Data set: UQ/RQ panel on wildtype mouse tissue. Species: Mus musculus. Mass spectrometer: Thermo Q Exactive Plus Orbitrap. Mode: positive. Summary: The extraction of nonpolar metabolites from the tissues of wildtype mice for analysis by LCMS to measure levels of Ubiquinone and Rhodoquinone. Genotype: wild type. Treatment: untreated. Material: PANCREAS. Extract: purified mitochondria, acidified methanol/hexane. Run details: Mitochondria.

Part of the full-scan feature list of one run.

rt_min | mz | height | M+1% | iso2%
3.99 | 887.759 | 7.1e4 | - | -
3.99 | 854.585 | 5.8e4 | - | -
3.99 | 872.725 | 5.7e4 | - | -
3.99 | 862.626 | 5.2e4 | - | -
3.99 | 786.899 | 4.7e4 | - | -
3.99 | 865.644 | 4.3e4 | - | -
3.99 | 954.784 | 4.2e4 | - | -
3.99 | 700.534 | 3.8e4 | - | -
3.99 | 861.614 | 3.7e4 | - | -
3.99 | 737.574 | 3.7e4 | - | -
3.99 | 893.675 | 3.3e4 | - | -
3.99 | 913.758 | 2.4e4 | - | -
3.99 | 687.198 | 2.1e4 | - | -
3.99 | 911.753 | 2.1e4 | - | -
4.00 | 940.776 | 7.5e4 | 72 | -
4.00 | 892.689 | 7.2e4 | - | -
4.00 | 826.565 | 5.9e4 | - | -
4.00 | 719.548 | 5.7e4 | - | -
4.00 | 912.767 | 5.4e4 | - | -
4.00 | 977.777 | 4.6e4 | - | -
4.00 | 878.508 | 3.8e4 | - | -
4.00 | 860.750 | 3.7e4 | - | -
4.00 | 920.690 | 3.3e4 | - | -
4.00 | 712.487 | 2.2e4 | - | -
4.00 | 618.430 | 2.1e4 | - | -
4.01 | 819.593 | 4.7e4 | - | -
4.01 | 726.540 | 3.8e4 | - | -
4.01 | 647.357 | 3.2e4 | - | -
4.01 | 741.533 | 2.5e4 | - | -
4.01 | 676.521 | 2.4e4 | - | -
4.01 | 690.515 | 2.1e4 | - | -
4.03 | 645.492 | 3.1e4 | - | -
4.04 | 740.522 | 6.9e4 | - | -
4.04 | 846.609 | 4.8e4 | - | -
4.04 | 692.405 | 3.3e4 | - | -
4.04 | 640.542 | 2.2e4 | - | -
4.05 | 751.552 | 6.0e4 | - | -
4.05 | 938.448 | 3.2e4 | - | -
4.05 | 759.217 | 2.7e4 | - | -
4.06 | 707.537 | 3.4e4 | - | -
